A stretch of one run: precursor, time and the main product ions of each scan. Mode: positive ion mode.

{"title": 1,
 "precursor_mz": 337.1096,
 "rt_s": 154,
 "Mz": [335.1761, 279.1135, 216.0809, 136.0753, 179.1037, 150.0950, 221.0628, 237.1890, 314.0998, 153.0001, 170.0575, 253.0539, 187.0115, 187.1257, 313.2003, 321.1266, 128.0456, 214.0458, 217.0405, 290.0432, 300.1933, 305.0977, 317.1039, 321.1740, 95.0545, 144.0819, 223.0923, 237.0437],
 "ab": [100, 91, 85, 79, 79, 76, 76, 76, 76, 73, 73, 71, 68, 68, 68, 68, 65, 65, 65, 65, 65, 65, 65, 65, 62, 62, 62, 62]}

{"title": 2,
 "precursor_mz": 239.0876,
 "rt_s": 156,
 "Mz": [239.0879, 219.0992, 237.1074, 139.0740, 169.0814, 134.0352, 163.0760, 193.0985, 113.0713, 210.0793, 109.0654, 157.0855, 119.0855, 192.0694, 99.0517, 120.0792, 147.0802, 175.0295, 109.0954, 110.0726, 128.0635, 161.0628, 190.0935, 212.0492, 217.0843, 221.1154, 226.9602, 127.0755],
 "ab": [100, 13, 7, 5, 5, 4, 4, 4, 4, 4, 4, 4, 3, 3, 3, 3, 3, 3, 3, 3, 3, 3, 3, 3, 3, 3, 3, 3]}

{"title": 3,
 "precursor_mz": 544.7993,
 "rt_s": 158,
 "Mz": [544.7996, 541.1841, 240.1319, 317.2136, 400.2518, 542.8057, 542.1899, 175.0717, 270.1352, 507.4971, 536.2759, 279.1201, 428.2545, 297.1676, 157.0722, 185.0537, 283.1503, 286.1356, 344.1088, 122.0347, 188.0079, 397.1464, 456.6818, 459.6522, 267.0503, 298.1404, 367.1104, 433.1539],
 "ab": [100, 15, 14, 14, 13, 13, 13, 12, 12, 12, 12, 12, 12, 10, 10, 10, 10, 10, 10, 9, 9, 9, 9, 9, 9, 9, 9, 9]}

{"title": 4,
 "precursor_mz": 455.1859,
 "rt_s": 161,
 "Mz": [239.0885, 453.3437, 240.0922, 181.0481, 435.3314, 151.0392, 114.0900, 441.7405, 115.0546, 453.2506, 227.0886, 173.0827, 105.0665, 209.0836, 212.1044, 130.0489, 140.0465, 241.0922, 357.1642, 219.1057, 237.1479, 293.1087, 382.2420, 387.1349, 434.7235, 453.1412, 125.0176, 134.0675],
 "ab": [100, 18, 17, 13, 8, 8, 7, 6, 5, 5, 5, 5, 4, 4, 4, 4, 4, 4, 4, 4, 4, 4, 4, 4, 4, 4, 4, 4]}

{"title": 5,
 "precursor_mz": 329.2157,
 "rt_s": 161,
 "Mz": [329.2169, 149.0593, 105.0326, 219.0848, 255.0955, 311.2051, 155.1060, 311.0898, 151.0726, 190.0772, 236.0470, 237.0922, 249.0911, 293.1159, 311.1296, 285.1098, 235.0837, 207.1076, 289.1669, 295.1492, 95.0874, 191.1147, 209.9902, 123.0449, 189.1218, 168.0799, 206.0846, 210.0748],
 "ab": [100, 84, 29, 16, 15, 14, 13, 13, 12, 12, 12, 11, 11, 10, 10, 10, 10, 9, 9, 9, 9, 9, 9, 8, 8, 8, 8, 8]}

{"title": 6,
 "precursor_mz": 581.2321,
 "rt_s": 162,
 "Mz": [365.1349, 366.1386, 337.1042, 579.2006, 367.1422, 565.2957, 167.0674, 239.0883, 267.1218, 364.9727, 181.0486, 417.1460, 372.1865, 267.1570, 527.3112, 249.1066, 217.1137, 340.6545, 193.0462, 323.1867, 570.0368, 510.1296, 212.1391, 407.1533, 524.9780, 169.0737, 169.9901, 225.1221],
 "ab": [100, 30, 26, 15, 14, 13, 10, 10, 10, 10, 9, 9, 9, 8, 8, 8, 7, 7, 7, 7, 7, 7, 6, 6, 6, 6, 6, 6]}

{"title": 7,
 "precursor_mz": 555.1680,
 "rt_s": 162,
 "Mz": [337.1046, 338.1083, 181.0502, 343.1001, 129.1029, 552.3221, 239.0857, 339.1134, 417.1386, 533.2646, 121.0834, 281.1967, 135.0776, 184.0813, 551.6375, 142.0535, 415.0784, 99.1012, 199.1150, 298.2434, 464.2543, 479.7558, 519.4897, 539.2589, 134.0421, 279.0836, 283.1490, 288.1839],
 "ab": [100, 27, 26, 17, 16, 12, 11, 9, 9, 9, 8, 8, 8, 8, 7, 7, 7, 7, 7, 7, 7, 7, 7, 7, 7, 7, 7, 7]}

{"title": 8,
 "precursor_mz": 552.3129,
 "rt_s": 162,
 "Mz": [337.1041, 181.0482, 338.1067, 143.1170, 526.9788, 339.1121, 239.0858, 205.1163, 291.1194, 135.1146, 119.0856, 497.2483, 506.2976, 133.0749, 145.0500, 190.0854, 460.1297, 219.1074, 240.0992, 343.1067, 510.8034, 544.2566, 257.0417, 549.9485, 120.0552, 181.1021, 214.0720, 310.1783],
 "ab": [100, 21, 18, 11, 11, 8, 8, 8, 8, 7, 7, 7, 7, 7, 7, 7, 7, 7, 7, 7, 7, 7, 6, 6, 6, 6, 6, 6]}

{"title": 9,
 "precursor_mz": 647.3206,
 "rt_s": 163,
 "Mz": [647.3234, 337.1004, 307.1515, 328.1877, 443.2170, 629.3174, 215.1017, 187.1082, 302.1273, 283.1536, 444.2155, 137.0560, 142.0819, 267.1607, 365.1326, 433.2272, 530.2449, 389.1227, 366.1406, 415.2219, 426.1880, 563.6325, 203.0634, 531.2432, 259.1401, 297.1594, 403.1236, 417.2238],
 "ab": [100, 81, 29, 28, 22, 19, 18, 17, 17, 17, 16, 16, 16, 15, 15, 15, 14, 14, 13, 12, 12, 12, 11, 11, 11, 11, 11, 11]}

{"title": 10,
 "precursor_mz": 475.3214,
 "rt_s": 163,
 "Mz": [475.3234, 181.0496, 123.0426, 131.0506, 279.1259, 163.0717, 333.1628, 364.6689, 199.0560, 109.0322, 151.0375, 164.0881, 257.0927, 343.1248, 458.2613, 199.0224, 243.1245, 297.1476, 449.7912, 457.9275, 120.0181, 148.0754, 157.0996, 233.0765, 260.1845, 298.1575, 419.2527, 153.0567],
 "ab": [100, 15, 7, 6, 6, 6, 6, 6, 5, 5, 5, 5, 5, 5, 5, 5, 5, 5, 5, 5, 5, 5, 5, 5, 5, 5, 5, 5]}

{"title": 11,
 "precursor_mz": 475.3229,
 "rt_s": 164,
 "Mz": [475.3235, 181.0472, 457.3166, 473.1984, 356.0717, 161.0993, 297.1460, 197.0109, 136.0777, 138.0304, 282.1042, 380.6958, 193.0794, 219.0927, 256.0705, 221.0570, 401.2299, 450.0064, 119.0466, 174.9824, 275.0893, 279.1448, 395.3774, 179.0851, 199.0716, 227.0952, 259.1018, 260.1461],
 "ab": [100, 7, 6, 5, 4, 4, 4, 4, 3, 3, 3, 3, 3, 3, 3, 3, 3, 3, 3, 3, 3, 3, 3, 3, 3, 3, 3, 3]}

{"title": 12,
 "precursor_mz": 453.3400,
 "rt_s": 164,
 "Mz": [453.3432, 114.0893, 181.0479, 151.0412, 167.0666, 209.1617, 347.1445, 155.0689, 436.3308, 348.0701, 435.3300, 227.0890, 96.0791, 239.0818, 389.0854, 106.0756, 113.1065, 95.0506, 240.0931, 115.0957, 297.1649, 400.1593, 210.0795, 283.2574, 334.1470, 343.1053, 424.1438, 183.0605],
 "ab": [100, 27, 22, 14, 12, 11, 10, 8, 8, 8, 7, 7, 7, 6, 6, 6, 6, 5, 5, 5, 5, 5, 5, 5, 5, 5, 5, 5]}

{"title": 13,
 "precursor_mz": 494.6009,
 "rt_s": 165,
 "Mz": [494.6045, 267.1570, 297.1497, 181.0507, 491.2711, 110.0692, 151.0343, 181.1101, 241.1385, 465.2847, 283.1507, 331.1480, 343.1008, 431.2562, 396.2911, 492.7774, 116.0719, 241.1786, 223.1058, 287.1825, 480.1828, 491.9420, 118.0897, 459.2176, 480.2133, 185.1249, 299.0749, 323.1189],
 "ab": [100, 24, 14, 12, 12, 11, 11, 11, 10, 10, 9, 9, 9, 9, 9, 9, 9, 9, 8, 8, 8, 8, 8, 8, 8, 8, 8, 8]}

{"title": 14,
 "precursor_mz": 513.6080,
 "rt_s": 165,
 "Mz": [181.0473, 343.1051, 513.6110, 267.1588, 253.0896, 352.1658, 479.1649, 283.1509, 344.0975, 129.0995, 182.0519, 151.0394, 159.0744, 175.0692, 361.1127, 251.1258, 180.0815, 200.0644, 118.0882, 123.0934, 335.0671, 137.0659, 268.1486, 305.1985, 501.9276, 171.1118, 231.0944, 252.1723],
 "ab": [100, 67, 65, 30, 24, 17, 17, 15, 15, 14, 13, 13, 13, 13, 13, 12, 11, 11, 11, 11, 11, 10, 10, 10, 10, 10, 10, 10]}

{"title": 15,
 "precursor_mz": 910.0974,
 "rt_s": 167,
 "Mz": [910.0988, 569.2064, 570.2051, 490.1451, 519.1590, 748.8047, 429.1633, 765.6823, 459.1196, 849.8459, 446.2103, 904.4122, 630.5554, 670.3182, 840.7708, 505.1326, 667.2744, 907.3193, 389.1560, 507.1434, 629.2209, 764.6979, 279.1036, 558.7016, 571.1814, 654.3088, 665.2576, 667.3976],
 "ab": [100, 34, 16, 13, 13, 13, 12, 12, 12, 12, 12, 12, 11, 11, 11, 11, 11, 11, 10, 10, 10, 10, 10, 10, 10, 10, 10, 10]}

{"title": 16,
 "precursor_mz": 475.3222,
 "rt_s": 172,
 "Mz": [475.3250, 337.1485, 458.2768, 299.0545, 383.1710, 392.2017, 280.9102, 342.1572, 207.0706, 159.1046, 323.1369, 157.0474, 313.1056, 129.0990, 149.0594, 162.0648, 173.1307, 261.1188, 297.1506, 303.1503, 415.1232, 107.0526, 127.0040, 210.0912, 223.0747, 233.1300, 245.1906, 280.0878],
 "ab": [100, 20, 11, 11, 10, 10, 10, 9, 9, 9, 9, 8, 8, 8, 8, 8, 8, 8, 8, 8, 8, 8, 8, 8, 8, 8, 8, 8]}

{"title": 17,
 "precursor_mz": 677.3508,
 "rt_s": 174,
 "Mz": [677.3536, 365.1356, 337.1049, 480.2155, 205.1183, 515.1914, 579.2927, 163.0744, 367.1412, 411.7025, 595.2849, 253.0931, 516.2043, 215.1001, 307.1517, 397.1742, 137.0590, 320.1535, 345.1649, 237.1326, 267.1655, 466.7595, 187.1032, 337.1630, 433.1653, 447.7491, 563.7932, 337.1967],
 "ab": [100, 71, 33, 14, 11, 11, 9, 9, 8, 8, 8, 7, 7, 7, 7, 7, 6, 6, 6, 6, 6, 6, 6, 6, 6, 6, 6, 5]}

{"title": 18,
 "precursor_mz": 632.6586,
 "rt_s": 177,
 "Mz": [632.6622, 201.1207, 229.1141, 387.1028, 365.1348, 271.0976, 267.1566, 579.2908, 225.1449, 369.2254, 291.1136, 512.3012, 110.0707, 268.1573, 141.0995, 629.3184, 186.1237, 202.1224, 630.3230, 243.1360, 337.1011, 352.1642, 413.2384, 595.2858, 169.1023, 226.1167, 339.1996, 440.2045],
 "ab": [100, 41, 15, 14, 13, 12, 12, 11, 11, 11, 10, 10, 10, 10, 10, 10, 10, 10, 9, 9, 9, 9, 9, 9, 9, 9, 9, 8]}

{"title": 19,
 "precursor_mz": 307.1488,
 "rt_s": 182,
 "Mz": [307.1500, 305.1331, 289.1370, 234.0867, 264.1663, 113.0565, 203.0390, 249.1786, 234.1628, 244.1422, 191.0952, 106.0796, 153.0910, 283.1367, 285.0576, 160.9856, 167.0709, 173.0336, 189.1140, 214.1038, 217.1194, 233.1660, 246.0782, 253.1738, 262.1957, 305.0765, 97.0613, 136.9765],
 "ab": [100, 24, 7, 7, 7, 6, 6, 6, 6, 6, 6, 6, 6, 6, 6, 5, 5, 5, 5, 5, 5, 5, 5, 5, 5, 5, 5, 5]}

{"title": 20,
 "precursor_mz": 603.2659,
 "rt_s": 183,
 "Mz": [415.1623, 245.0680, 227.0573, 209.0472, 263.0791, 416.1630, 167.0692, 265.1065, 246.0731, 211.0937, 433.1729, 181.0481, 417.1723, 307.1518, 143.1177, 189.0451, 210.0534, 401.1658, 228.0598, 247.0729, 395.2002, 227.1413, 233.0690, 513.2369, 601.2722, 207.0323, 197.0735, 265.1363],
 "ab": [100, 70, 34, 31, 31, 22, 13, 10, 9, 8, 8, 8, 8, 7, 7, 7, 7, 6, 6, 6, 5, 5, 5, 5, 5, 5, 5, 5]}

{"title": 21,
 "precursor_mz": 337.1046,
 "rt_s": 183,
 "Mz": [337.1028, 335.1816, 319.0894, 251.1251, 215.0838, 242.1118, 209.0864, 318.1702, 201.8567, 214.0690, 243.1399, 198.0922, 237.1201, 245.9380, 269.1009, 283.1829, 321.2062, 145.0786, 151.1099, 152.1479, 179.0610, 186.0773, 193.1621, 187.0250, 203.1014, 321.1478, 146.0549, 153.0222],
 "ab": [100, 9, 8, 6, 6, 6, 6, 6, 5, 5, 5, 5, 5, 5, 5, 5, 5, 5, 5, 5, 5, 5, 5, 5, 5, 5, 4, 4]}

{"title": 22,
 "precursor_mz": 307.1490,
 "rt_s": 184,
 "Mz": [307.1508, 305.1350, 205.1068, 291.1276, 292.1293, 186.0557, 286.6941, 98.9746, 229.1551, 114.0587, 143.0790, 167.0325, 95.0855, 181.0539, 233.1116, 235.0583, 263.1626, 268.0942, 141.0742, 193.1180, 202.0970, 214.1178, 247.0856, 103.0365, 203.1469, 99.0419, 139.0390, 141.0576],
 "ab": [100, 10, 6, 6, 5, 5, 5, 5, 4, 4, 4, 4, 4, 4, 4, 4, 4, 4, 4, 4, 4, 4, 4, 4, 4, 3, 3, 3]}

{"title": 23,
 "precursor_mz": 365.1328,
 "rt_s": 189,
 "Mz": [365.1346, 248.1378, 363.1742, 107.0484, 149.0617, 173.1254, 345.1192, 167.0763, 275.0662, 189.1300, 137.0606, 249.1099, 258.0756, 95.0836, 138.0608, 205.0329, 249.9735, 267.1414, 285.1046, 266.0701, 289.2786, 320.0777, 146.0695, 249.1587, 268.0813, 280.0977, 331.1845, 123.0427],
 "ab": [100, 5, 3, 2, 2, 2, 2, 2, 2, 2, 2, 2, 2, 2, 2, 2, 2, 2, 2, 2, 2, 2, 1, 1, 1, 1, 1, 1]}

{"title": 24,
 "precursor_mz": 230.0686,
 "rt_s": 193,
 "Mz": [149.0590, 211.0956, 105.0330, 230.0692, 150.0624, 212.0955, 106.0359, 215.0206, 213.1019, 160.9931, 178.9981, 197.0111, 123.0419, 207.0498, 210.0708, 225.0671, 151.0648, 228.1600, 220.0854, 143.0314, 219.0808, 95.0840],
 "ab": [100, 49, 44, 25, 16, 15, 5, 4, 3, 2, 2, 2, 2, 2, 2, 2, 2, 1, 1, 1, 1, 1]}

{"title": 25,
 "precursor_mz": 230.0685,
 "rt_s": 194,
 "Mz": [149.0593, 211.0963, 105.0331, 230.0699, 212.0991, 150.0625, 106.0370, 213.1001, 160.9911, 207.0537, 178.9989, 197.0119, 215.0207, 151.0625, 163.0284],
 "ab": [100, 54, 33, 19, 15, 13, 5, 4, 3, 3, 2, 2, 2, 1, 1]}

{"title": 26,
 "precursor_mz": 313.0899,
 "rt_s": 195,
 "Mz": [149.0590, 151.0375, 105.0322, 101.0583, 267.1710, 150.0642, 295.0847, 311.1478, 311.1766, 145.0667, 167.1147, 279.1474, 116.9645, 275.1974, 99.0478, 152.1139, 229.0767, 159.1144, 191.0953, 277.1373, 307.1150, 106.0437, 122.0698, 155.0727, 177.1083, 280.2006, 109.0962, 119.0878],
 "ab": [100, 33, 27, 14, 13, 12, 12, 11, 10, 10, 10, 10, 9, 9, 8, 8, 8, 8, 8, 8, 8, 8, 8, 8, 8, 8, 7, 7]}

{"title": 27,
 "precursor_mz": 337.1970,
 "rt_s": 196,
 "Mz": [337.1957, 109.0633, 335.1779, 281.0631, 175.1059, 245.1125, 261.1262, 296.7242, 222.1548, 94.0627, 105.0338, 173.0860, 182.0557, 199.0932, 237.1447, 282.0239, 291.0563, 304.0705, 121.0702, 174.9717, 195.0984, 276.1915, 317.0683, 99.0418, 176.0252, 225.1310, 145.1074, 145.0643],
 "ab": [100, 21, 17, 12, 12, 12, 12, 12, 11, 11, 11, 11, 11, 11, 11, 11, 11, 11, 10, 10, 10, 10, 10, 10, 10, 10, 9, 9]}

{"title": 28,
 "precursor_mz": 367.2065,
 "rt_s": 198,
 "Mz": [365.1357, 367.2079, 251.1251, 309.1638, 365.2302, 365.1890, 293.1342, 331.1880, 310.1682, 291.1567, 265.1411, 195.1008, 205.0827, 233.1135, 335.1871, 185.0509, 243.1014, 165.0932, 214.0283, 282.0774, 132.1020, 160.9908, 187.0767, 190.0798, 214.1039, 250.1526, 315.1914, 109.0696],
 "ab": [100, 65, 17, 17, 9, 9, 6, 6, 6, 5, 4, 4, 4, 4, 4, 3, 3, 3, 3, 3, 3, 3, 3, 3, 3, 3, 3, 3]}

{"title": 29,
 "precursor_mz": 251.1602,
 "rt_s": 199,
 "Mz": [251.1601, 249.1428, 167.0993, 201.0977, 95.0506, 115.0522, 184.1164, 199.0753, 203.1072, 214.1214, 219.0956, 143.9793, 187.1175, 197.0500, 248.9686, 129.0645, 211.0887, 247.0993, 120.0769, 147.0707, 148.9986, 158.0679, 159.1045, 178.0516, 189.1272, 198.1287, 211.0661, 159.0443],
 "ab": [100, 5, 5, 5, 5, 5, 4, 4, 4, 4, 4, 4, 4, 4, 4, 4, 4, 4, 4, 4, 4, 4, 4, 4, 4, 4, 4, 4]}

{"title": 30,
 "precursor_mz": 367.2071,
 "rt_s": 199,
 "Mz": [365.1348, 367.2066, 251.1232, 365.1900, 309.1695, 252.1232, 349.1996, 263.0787, 175.1112, 265.1336, 365.2274, 291.1627, 223.1348, 347.2248, 242.0748, 117.0700, 327.1158, 109.0654, 151.0367, 347.1804, 195.0958, 234.1143, 243.1093, 341.1405, 351.1703, 107.0875, 189.0753, 231.1397],
 "ab": [100, 50, 20, 16, 14, 8, 6, 5, 4, 4, 4, 4, 4, 3, 3, 3, 3, 3, 3, 3, 3, 3, 3, 3, 3, 3, 3, 3]}

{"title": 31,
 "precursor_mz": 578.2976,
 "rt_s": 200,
 "Mz": [365.1353, 578.3048, 201.1213, 366.1368, 129.1032, 349.1687, 267.1543, 337.1023, 253.0896, 229.1132, 576.3210, 505.8502, 541.5789, 245.0753, 536.8147, 338.1114, 278.0748, 312.1492, 547.5173, 549.3192, 368.1510, 495.7730, 205.1173, 265.1347, 337.1957, 358.0927, 426.7353, 573.3452],
 "ab": [100, 92, 54, 37, 36, 36, 35, 35, 32, 32, 31, 28, 28, 25, 25, 23, 22, 22, 22, 22, 22, 22, 21, 21, 21, 21, 21, 21]}

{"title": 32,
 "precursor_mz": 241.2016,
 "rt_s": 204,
 "Mz": [241.2023, 209.1494, 225.1135, 201.1109, 141.0878, 223.1338, 205.1212, 191.0581, 192.0723, 226.1823, 93.0628, 202.1014, 233.1055, 105.0681, 115.0546, 154.1261, 172.0649, 222.0927, 232.1352, 99.0043, 121.1009, 207.1391, 225.1811, 239.1673, 160.9934, 203.1271, 223.1725, 108.0484],
 "ab": [100, 21, 19, 17, 14, 12, 10, 9, 8, 8, 8, 8, 8, 7, 7, 7, 7, 7, 7, 7, 7, 7, 7, 7, 7, 7, 7, 6]}

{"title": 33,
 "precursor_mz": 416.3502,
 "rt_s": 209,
 "Mz": [416.3521, 323.1903, 127.1137, 365.2354, 345.2088, 122.0369, 189.0890, 262.1187, 209.1527, 360.2632, 176.0728, 265.1026, 100.0774, 106.0756, 109.1007, 187.0985, 197.1158, 199.0757, 239.1206, 289.0858, 403.2714, 83.0503, 126.1271, 133.0840, 149.0568, 173.1358, 191.0696, 261.0544],
 "ab": [100, 14, 14, 12, 12, 11, 11, 10, 10, 10, 9, 9, 9, 9, 9, 9, 9, 9, 9, 9, 9, 8, 8, 8, 8, 8, 8, 8]}

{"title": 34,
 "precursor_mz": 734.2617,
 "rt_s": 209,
 "Mz": [181.0500, 343.0996, 199.0574, 344.1102, 123.0790, 233.0815, 251.1486, 237.1418, 397.2173, 486.3057, 654.1004, 261.1520, 440.7549, 513.3391, 525.0601, 540.9731, 600.0120, 727.1050, 628.6025, 240.1362, 284.0644, 497.1375, 501.0505, 575.5993, 624.7379, 694.0532, 127.0330, 147.0819],
 "ab": [100, 42, 22, 21, 19, 15, 15, 14, 14, 14, 14, 13, 13, 13, 13, 12, 12, 12, 12, 12, 12, 12, 12, 12, 12, 12, 11, 11]}

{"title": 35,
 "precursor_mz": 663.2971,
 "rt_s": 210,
 "Mz": [301.1258, 139.0740, 121.0649, 327.1602, 295.1409, 157.0856, 433.1474, 435.1763, 117.0679, 189.0917, 133.0588, 93.0718, 129.1029, 328.1559, 337.1994, 137.0601, 167.0710, 349.2006, 302.1289, 321.1695, 644.0513, 413.7550, 107.0827, 366.1341, 443.8658, 105.0715, 122.0712, 207.1105],
 "ab": [100, 95, 54, 31, 25, 23, 21, 20, 19, 19, 17, 16, 16, 16, 16, 15, 15, 15, 14, 14, 13, 13, 12, 12, 12, 12, 12, 12]}

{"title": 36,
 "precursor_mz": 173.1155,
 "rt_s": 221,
 "Mz": [155.1064, 137.0951, 95.0853, 109.1005, 156.1100, 119.0844, 107.0831, 113.0585, 96.0905, 107.0497, 127.1116, 135.0762, 158.0031, 101.0593, 111.0846, 127.0712, 133.0475, 91.0523, 154.9665, 111.0427, 157.1091, 116.9776, 125.0956, 126.1004, 97.0272, 138.1006, 139.0743, 151.0124],
 "ab": [100, 39, 35, 25, 24, 20, 16, 16, 11, 11, 10, 9, 7, 6, 6, 6, 6, 6, 6, 6, 6, 6, 6, 6, 5, 5, 5, 5]}

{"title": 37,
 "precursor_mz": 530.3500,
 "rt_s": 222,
 "Mz": [530.3530, 217.0816, 103.0773, 129.0889, 211.0663, 147.0961, 479.3284, 513.3290, 102.0602, 495.2956, 393.2366, 267.1025, 275.1686, 511.2263, 177.1121, 117.0885, 182.8643, 261.0899, 265.1306, 307.1538, 309.2110, 492.0400, 215.0632, 236.0716, 458.2769, 523.3809, 121.0638, 155.0705],
 "ab": [100, 20, 17, 16, 15, 13, 13, 13, 12, 12, 11, 11, 11, 11, 10, 10, 10, 10, 10, 10, 10, 10, 9, 9, 9, 9, 9, 9]}

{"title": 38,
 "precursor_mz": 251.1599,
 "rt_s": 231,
 "Mz": [251.1615, 249.1472, 233.1506, 167.1096, 95.0913, 185.0780, 209.0578, 211.1384, 219.1044, 222.1342, 160.9870, 209.1268, 215.1059, 149.0976, 127.0768, 133.1001, 135.0776, 178.9973, 193.0849, 233.0448, 249.0855],
 "ab": [100, 13, 12, 10, 8, 8, 8, 8, 7, 7, 7, 7, 7, 6, 6, 6, 6, 6, 6, 6, 6]}

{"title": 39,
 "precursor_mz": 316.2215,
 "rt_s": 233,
 "Mz": [149.0596, 159.0763, 105.0326, 299.1994, 300.1946, 150.0603, 141.1258, 160.0782, 281.1792, 316.2220, 151.0665, 237.1937, 259.0793, 100.0734, 189.0670, 263.1613, 314.1052, 314.1862, 95.0448, 115.0886, 135.1169, 137.0953, 153.1256, 275.0891, 113.0681, 114.0756, 153.0911, 158.1579],
 "ab": [100, 38, 33, 27, 15, 13, 13, 10, 10, 7, 7, 7, 6, 6, 6, 6, 6, 6, 5, 5, 5, 5, 5, 5, 5, 5, 5, 5]}

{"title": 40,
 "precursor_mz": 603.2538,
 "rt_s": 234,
 "Mz": [365.1340, 366.1377, 261.1089, 363.1695, 387.1400, 603.2480, 97.0693, 367.1326, 580.6088, 587.2782, 406.9126, 221.1397, 265.1453, 341.8665, 507.9675, 107.0484, 157.1051, 192.1164, 195.1207, 109.0675, 402.7485, 137.0837, 171.1027, 186.0177, 323.1807, 388.9873, 470.1501, 588.3279],
 "ab": [100, 29, 14, 6, 6, 6, 5, 5, 5, 5, 4, 4, 4, 4, 4, 4, 4, 4, 4, 4, 4, 4, 4, 4, 4, 4, 4, 4]}

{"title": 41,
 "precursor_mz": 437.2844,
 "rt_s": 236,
 "Mz": [437.2861, 435.2390, 435.2713, 419.2721, 435.1973, 265.0981, 284.2086, 261.1122, 305.1117, 309.2232, 131.0893, 284.9565, 211.0970, 257.0960, 268.0845, 385.2089, 171.0104, 211.1326, 241.1478, 253.1109, 309.0555, 399.0625, 417.2727, 113.0587, 141.0955, 219.1722, 221.1279, 239.1298],
 "ab": [100, 26, 21, 9, 9, 8, 6, 6, 6, 6, 6, 6, 6, 6, 6, 6, 5, 5, 5, 5, 5, 5, 5, 5, 5, 5, 5, 5]}

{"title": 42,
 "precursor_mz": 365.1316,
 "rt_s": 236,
 "Mz": [365.1352, 363.1767, 250.1810, 363.2104, 243.0989, 347.1249, 347.1842, 327.1181, 208.0730, 221.0984, 229.1070, 312.1985, 121.0659, 154.0990, 164.0795, 213.0378, 125.0952, 160.1243, 165.0855, 205.1268, 243.1234, 203.1696, 319.1216, 112.0758, 142.0393, 143.0814, 167.0712, 191.0460],
 "ab": [100, 6, 4, 4, 3, 3, 3, 3, 3, 3, 3, 3, 3, 3, 3, 3, 2, 2, 2, 2, 2, 2, 2, 2, 2, 2, 2, 2]}

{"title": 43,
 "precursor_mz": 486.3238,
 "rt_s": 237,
 "Mz": [486.3257, 261.1100, 103.0742, 451.2645, 147.1012, 484.3019, 183.0989, 163.0736, 427.3171, 271.0977, 262.1148, 211.1528, 460.0743, 371.1440, 104.0744, 107.0525, 265.0818, 415.2542, 435.3111, 123.1132, 141.1096, 324.1883, 145.1051, 236.1508, 303.0834, 316.1770, 416.1362, 137.0954],
 "ab": [100, 46, 23, 18, 16, 16, 15, 14, 14, 13, 11, 11, 11, 11, 10, 10, 10, 10, 10, 10, 10, 10, 9, 9, 9, 9, 9, 9]}

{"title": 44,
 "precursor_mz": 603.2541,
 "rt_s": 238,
 "Mz": [365.1346, 366.1370, 261.1087, 367.1405, 143.1033, 97.0634, 262.1081, 363.1729, 147.0827, 232.0625, 397.9154, 163.0736, 553.3245, 566.8041, 111.0426, 183.1116, 192.0751, 393.2376, 485.1401, 571.7041, 323.1403, 201.1231, 243.0885, 251.1756, 259.0090, 323.0938, 385.2400, 475.2160],
 "ab": [100, 24, 19, 5, 5, 4, 4, 3, 3, 3, 3, 2, 2, 2, 2, 2, 2, 2, 2, 2, 2, 2, 2, 2, 2, 2, 2, 2]}

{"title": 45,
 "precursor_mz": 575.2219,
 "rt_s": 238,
 "Mz": [337.1038, 261.1077, 338.1060, 262.1104, 339.1095, 340.0688, 501.3175, 112.0884, 415.7348, 134.9991, 279.1375, 323.1854, 113.1073, 105.0706, 303.2150, 524.3223, 137.0581, 243.0533, 243.1184, 437.2558, 91.0503, 133.0863, 225.1490, 227.0922, 237.0989, 255.1582, 337.1642, 429.2855],
 "ab": [100, 39, 18, 10, 7, 6, 6, 6, 5, 5, 5, 5, 5, 4, 4, 4, 4, 4, 4, 4, 4, 4, 4, 4, 4, 4, 4, 4]}

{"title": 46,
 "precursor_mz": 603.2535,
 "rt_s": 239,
 "Mz": [365.1346, 366.1403, 261.1069, 262.1134, 365.0861, 367.1395, 341.1243, 101.1103, 139.0717, 166.1626, 217.0375, 245.1107, 323.0866, 300.0624, 350.1576, 506.3287, 509.0389, 131.0863, 307.0558, 593.1454, 211.0199, 253.1001, 364.2231, 555.3465, 575.7278, 127.0733, 250.1023, 311.1489],
 "ab": [100, 23, 18, 5, 5, 4, 4, 3, 3, 3, 3, 3, 3, 3, 3, 3, 3, 3, 3, 3, 3, 3, 3, 3, 3, 3, 3, 3]}

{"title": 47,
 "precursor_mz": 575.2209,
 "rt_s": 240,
 "Mz": [337.1035, 261.1068, 338.1057, 147.1165, 262.1073, 237.1447, 227.1599, 340.0735, 358.0814, 523.3519, 417.2156, 205.0982, 124.0503, 125.0954, 145.0955, 235.0918, 339.1097, 419.2241, 129.0938, 163.0726, 200.0615, 205.1267, 318.1313, 340.1189, 422.1887, 503.3403, 572.7931, 105.0339],
 "ab": [100, 32, 30, 7, 6, 6, 5, 5, 5, 5, 4, 4, 4, 4, 4, 4, 4, 4, 4, 4, 4, 4, 4, 4, 4, 4, 4, 4]}

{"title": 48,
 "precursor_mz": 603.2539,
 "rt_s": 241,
 "Mz": [365.1367, 366.1357, 261.1097, 601.2386, 245.1519, 262.1054, 367.1304, 125.0554, 259.1002, 143.1075, 122.0808, 491.2195, 97.0671, 229.1400, 396.2435, 107.0875, 244.1890, 249.2007, 256.1118, 355.1905, 365.0313, 496.8448, 521.1539, 601.3227, 114.1160, 200.1423, 414.2605, 241.1600],
 "ab": [100, 24, 17, 6, 5, 5, 5, 5, 4, 4, 4, 4, 3, 3, 3, 3, 3, 3, 3, 3, 3, 3, 3, 3, 3, 3, 3, 3]}

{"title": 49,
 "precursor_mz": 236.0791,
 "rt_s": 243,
 "Mz": [163.0753, 105.0332, 236.0789, 117.0905, 123.0437, 217.1606],
 "ab": [100, 28, 11, 10, 2, 1]}

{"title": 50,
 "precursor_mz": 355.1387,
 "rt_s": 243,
 "Mz": [236.0791, 155.0692, 321.1659, 239.1283, 337.1975, 168.1057, 353.1716, 163.0246, 353.2321, 291.0801, 339.2149, 115.0889, 118.0881, 309.1147, 124.0436, 273.0648, 263.0722, 336.1961, 337.2322, 145.0197, 167.1068, 174.1024, 185.0023, 214.0877, 277.0745, 133.1052, 257.1533, 197.0499],
 "ab": [100, 26, 15, 14, 12, 11, 10, 10, 8, 8, 7, 7, 7, 7, 7, 7, 6, 6, 6, 6, 6, 6, 6, 6, 6, 6, 6, 6]}

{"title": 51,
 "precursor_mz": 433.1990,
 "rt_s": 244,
 "Mz": [401.2158, 227.1261, 213.1110, 413.2151, 231.1222, 383.2107, 155.0697, 245.1387, 414.2178, 228.1336, 217.1066, 173.0786, 97.0987, 111.0393, 123.0769, 189.1096, 163.0740, 127.0745, 157.0698, 415.2081, 243.1217, 431.2443, 121.0629, 377.2298, 402.2200, 377.2751, 108.0587, 389.1840],
 "ab": [100, 87, 49, 46, 36, 27, 22, 22, 16, 15, 15, 12, 11, 11, 11, 10, 10, 10, 10, 10, 9, 9, 9, 9, 9, 9, 8, 8]}

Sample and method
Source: Homo sapiens
Instrument: maXis
Preparation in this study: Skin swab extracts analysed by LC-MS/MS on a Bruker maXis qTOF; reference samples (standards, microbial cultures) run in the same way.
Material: skin swab
Project: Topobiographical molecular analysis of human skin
